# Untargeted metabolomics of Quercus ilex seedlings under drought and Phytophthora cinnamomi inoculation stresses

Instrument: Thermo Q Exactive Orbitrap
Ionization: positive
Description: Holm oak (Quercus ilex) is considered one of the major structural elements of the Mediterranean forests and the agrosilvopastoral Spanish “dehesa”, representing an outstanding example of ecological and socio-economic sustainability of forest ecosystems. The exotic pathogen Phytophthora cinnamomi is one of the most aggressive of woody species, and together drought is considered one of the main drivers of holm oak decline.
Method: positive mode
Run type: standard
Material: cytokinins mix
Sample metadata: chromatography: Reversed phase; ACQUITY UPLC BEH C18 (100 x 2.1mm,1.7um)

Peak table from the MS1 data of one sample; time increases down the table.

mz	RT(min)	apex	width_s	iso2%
153.0788	11.64	2.6e5	8	-
83.0101	11.65	4.7e5	46	-
408.9183	11.65	4.2e5	58	-
120.1016	11.65	3.9e5	121	-
167.0676	11.65	3.1e5	4	-
281.2084	11.65	2.9e5	8	-
192.1592	11.65	2.8e5	20	-
149.0056	11.67	1.3e6	20	-
566.8877	11.67	8.8e5	117	-
238.9069	11.67	4.2e5	25	-
566.8374	11.67	3.0e5	17	-
320.8968	11.67	2.7e5	8	-
243.1200	11.67	2.3e5	6	-
133.0301	11.68	5.5e5	6	-
174.0815	11.68	3.7e5	98	-
212.1002	11.68	2.8e5	22	-
191.0675	11.68	2.5e5	12	-
193.0831	11.69	5.6e5	120	-
84.0806	11.69	4.3e5	56	-
249.1843	11.69	2.8e5	9	-
271.1511	11.70	4.1e5	16	-
304.9323	11.70	3.2e5	16	-
229.1406	11.72	3.5e5	5	-
832.8202	11.73	3.7e5	68	-
143.9502	11.73	2.8e5	10	-
116.9901	11.74	1.3e6	13	-
334.9145	11.74	3.9e5	86	-
374.8579	11.74	2.7e5	9	-
116.9925	11.76	4.0e5	14	-
171.1488	11.76	3.9e5	25	-
316.8694	11.76	3.3e5	27	-
265.1772	11.76	2.6e5	8	-
243.1061	11.77	3.2e5	12	-
531.3860	11.77	3.2e5	9	-
764.8329	11.78	5.0e5	109	-
135.9996	11.78	4.0e5	120	-
349.1828	11.78	3.2e5	7	-
150.0178	11.78	3.2e5	6	-
149.0180	11.80	1.5e6	18	-
174.0319	11.80	2.8e5	4	-
